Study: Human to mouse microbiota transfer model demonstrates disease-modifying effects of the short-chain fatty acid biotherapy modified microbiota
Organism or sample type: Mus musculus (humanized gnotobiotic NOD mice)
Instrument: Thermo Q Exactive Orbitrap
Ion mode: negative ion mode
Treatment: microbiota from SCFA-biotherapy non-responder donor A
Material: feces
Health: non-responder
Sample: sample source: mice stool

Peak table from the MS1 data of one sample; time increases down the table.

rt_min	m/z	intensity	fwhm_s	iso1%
8.69	117.0192	3.8e5	49	-
8.69	351.1554	3.5e5	81	-
8.69	285.1334	3.5e5	34	-
8.69	204.0330	3.2e5	15	-
8.71	191.0017	1.6e6	13	-
8.71	379.1242	8.2e5	17	-
8.71	156.0770	5.7e5	12	-
8.71	415.1232	4.9e5	52	-
8.71	335.1363	4.4e5	34	-
8.71	293.0334	4.1e5	24	-
8.71	103.0035	3.4e5	10	-
8.71	204.0591	3.3e5	15	-
8.71	398.1085	3.0e5	8	-
8.71	337.0917	3.0e5	8	-
8.71	411.0921	2.9e5	14	-
8.71	739.4940	2.5e5	6	-
8.72	134.0470	2.4e6	16	-
8.72	249.0614	4.1e5	18	-
8.72	238.0355	4.0e5	8	-
8.72	221.0565	3.0e5	14	-
8.72	137.0354	2.7e5	11	-
8.72	169.0979	2.6e5	8	-
8.74	315.0654	2.2e6	16	15
8.74	298.0906	1.0e6	19	-
8.74	306.1190	6.6e5	44	-
8.74	251.1030	5.8e5	38	-
8.74	180.0416	4.8e5	25	-
8.75	153.0390	5.6e5	14	-
8.75	685.2689	4.7e5	19	-
8.75	337.1401	4.4e5	37	-
8.75	197.0817	4.2e5	56	-
8.75	96.9695	3.2e5	17	-
8.75	207.0503	3.1e5	16	-
8.75	269.1136	3.0e5	15	-
8.75	242.0772	2.5e5	16	-
8.77	409.1177	4.7e5	21	-
8.77	326.0879	4.2e5	39	-
8.77	218.0125	2.9e5	17	-
8.77	236.0399	2.9e5	12	-
8.77	160.0402	2.7e5	14	-
8.77	293.0874	2.5e5	9	-
8.78	266.0892	4.3e5	14	-
8.78	174.0487	4.0e5	18	-
8.78	301.0547	2.7e5	15	-
8.80	177.0225	2.2e6	19	-
8.80	182.0820	1.9e6	16	-
8.80	351.0386	5.1e5	31	-
8.80	307.1028	4.3e5	34	-
8.80	179.0824	4.2e5	28	-
8.80	207.0661	4.1e5	21	-
8.80	227.0228	3.8e5	18	-
8.80	349.0924	3.6e5	20	-
8.80	397.1130	3.2e5	7	-
8.80	302.1238	2.8e5	24	-
8.80	435.1767	2.7e5	7	-
8.81	188.0562	2.3e6	37	-
8.81	244.1297	2.2e6	55	-
8.81	181.0174	1.7e6	16	-
8.81	215.1285	6.4e5	12	-
8.81	296.0771	5.1e5	18	-
8.81	355.1493	5.0e5	52	-
8.81	316.1032	4.9e5	97	-
8.81	278.1144	4.3e5	16	-
8.81	430.1346	4.0e5	46	-
8.81	169.0696	3.8e5	18	-
8.81	222.0968	3.3e5	15	-
8.81	223.0457	3.2e5	15	-
8.81	465.1506	2.8e5	24	-
8.81	248.0562	2.8e5	13	-
8.83	160.0072	9.8e5	16	-
8.83	205.0173	7.8e5	17	-
8.83	161.0267	5.3e5	15	-
8.83	372.1884	3.2e5	11	-
8.83	320.0792	3.2e5	15	-
8.83	214.0807	2.8e5	6	-
8.84	181.0503	2.5e6	16	-
8.84	161.0569	7.5e5	18	-
8.84	397.1612	3.6e5	9	-
8.86	212.0562	2.3e6	18	-
8.86	331.1017	1.7e6	33	-
8.86	166.0538	8.1e5	29	-
8.86	206.0824	4.4e5	23	-
8.86	143.0712	3.8e5	36	-
8.86	213.1241	3.7e5	34	-
8.86	368.0987	3.7e5	24	-
8.86	228.0509	3.0e5	9	-
8.88	408.1146	1.9e6	19	-
8.88	99.0449	1.5e6	21	-
8.88	202.0289	1.2e6	14	-
8.88	557.1467	4.0e5	78	-
8.88	739.4947	3.1e5	79	-
8.88	514.3264	3.0e5	24	-
8.88	563.1403	2.8e5	9	-
8.88	380.1204	2.7e5	6	-
8.88	182.9966	2.5e5	9	-
8.89	174.0769	1.4e6	94	-
8.89	165.0303	1.2e6	18	-
8.89	117.0556	9.0e5	24	-
8.89	222.0688	5.5e5	21	-
8.89	170.0820	4.4e5	59	-
8.89	407.1319	3.7e5	19	-
8.89	317.0330	3.2e5	21	-
8.89	344.1343	3.2e5	34	-
8.89	359.1454	3.0e5	5	-
8.91	161.0343	8.0e5	15	-
8.92	298.1061	6.6e5	20	-
8.92	337.0568	3.7e5	35	-
8.94	346.1135	1.1e6	15	-
8.94	161.0592	1.0e6	14	-
8.94	357.1188	5.4e5	61	-
8.94	509.2717	4.7e5	17	-
8.94	304.1511	4.5e5	25	-
8.94	276.0871	4.3e5	22	-
8.94	637.1394	3.7e5	19	-
8.94	195.0884	3.7e5	12	-
8.94	329.1352	3.0e5	5	-
8.94	365.1467	2.6e5	16	-
8.95	219.0508	1.2e6	35	-
8.95	109.0292	7.3e5	24	-
8.95	161.0636	5.5e5	8	-
8.95	341.1337	5.2e5	55	-
8.95	153.0667	3.6e5	30	-
8.95	105.0555	3.4e5	12	-
8.95	304.0825	3.3e5	19	-
8.95	140.0351	3.0e5	25	-
8.95	190.0620	3.0e5	19	-
8.95	397.1132	2.8e5	5	-
8.97	193.0173	2.0e6	15	-
8.97	236.0783	5.4e5	13	-
8.97	161.0714	4.3e5	7	-
8.97	449.1066	4.0e5	21	-
8.97	264.0179	3.8e5	15	-
8.97	435.1766	2.6e5	8	-
8.98	145.0656	9.4e5	13	-
8.98	421.1603	4.7e5	41	-
8.98	391.2343	3.6e5	21	-
8.98	254.1145	3.2e5	17	-
8.98	290.0967	3.1e5	13	-
8.98	314.0877	2.6e5	20	-
8.98	224.0561	2.6e5	9	-
8.98	197.0558	2.5e5	5	-
9.00	382.1616	1.8e6	24	20
9.00	230.0659	7.2e5	40	-
9.00	274.1409	4.1e5	86	-
9.00	325.1400	4.0e5	40	-
9.00	404.1750	3.5e5	33	-
9.00	421.1324	3.2e5	26	-
9.00	283.0459	3.1e5	45	-
9.00	227.0926	2.7e5	18	-
9.00	247.0457	2.6e5	8	-
9.00	217.0353	2.6e5	12	-
9.01	147.0661	2.5e6	30	-
9.01	144.0300	9.3e5	14	-
9.01	177.0766	7.1e5	34	-
9.01	318.0661	6.3e5	16	-
9.01	229.0357	4.7e5	24	-
9.01	232.0282	4.3e5	57	-
9.01	429.1026	4.1e5	25	-
9.01	198.0877	3.9e5	17	-
9.01	290.1142	3.8e5	10	-
9.01	381.1655	3.7e5	28	-
9.01	378.1663	3.7e5	19	-
9.01	397.1611	3.6e5	8	-
9.01	486.2086	3.5e5	57	-
9.01	204.0413	3.5e5	11	-
9.01	377.1044	3.2e5	21	-
9.01	325.1108	2.7e5	20	-
9.01	392.1822	2.7e5	18	-
9.03	129.0192	1.4e6	17	-
9.03	229.0980	7.2e5	16	-
9.03	389.2221	4.6e5	31	-
9.03	153.0559	3.4e5	50	-
9.03	567.1338	3.4e5	30	-
9.03	290.0669	2.9e5	14	-
9.03	206.0747	2.6e5	8	-
9.03	219.1750	2.5e5	15	-
9.04	267.1101	9.9e5	21	-
9.04	228.1350	3.9e5	16	-
9.06	232.1184	6.9e5	31	-
9.06	437.1554	6.1e5	43	-
9.06	147.0297	3.2e5	18	-
9.07	228.0333	2.4e6	18	-
9.07	166.0537	7.3e5	7	-
9.07	150.0420	5.8e5	16	-
9.07	309.0613	2.5e5	13	-
9.09	130.0508	1.1e6	34	-
9.09	209.0818	4.0e5	13	-
9.09	135.0449	3.7e5	48	-
9.09	356.1333	2.9e5	7	-
9.09	188.1120	2.7e5	11	-
9.10	237.0406	3.0e5	44	-
9.12	269.1492	8.4e5	18	-
9.12	156.0301	8.0e5	17	-
9.12	345.1172	4.7e5	29	-
9.12	294.1460	4.7e5	22	-
9.12	301.0509	4.0e5	17	-
9.12	218.0751	2.7e5	11	-
9.12	289.1281	2.6e5	12	-
9.15	266.1030	1.2e6	39	-
9.15	166.0516	1.0e6	22	-
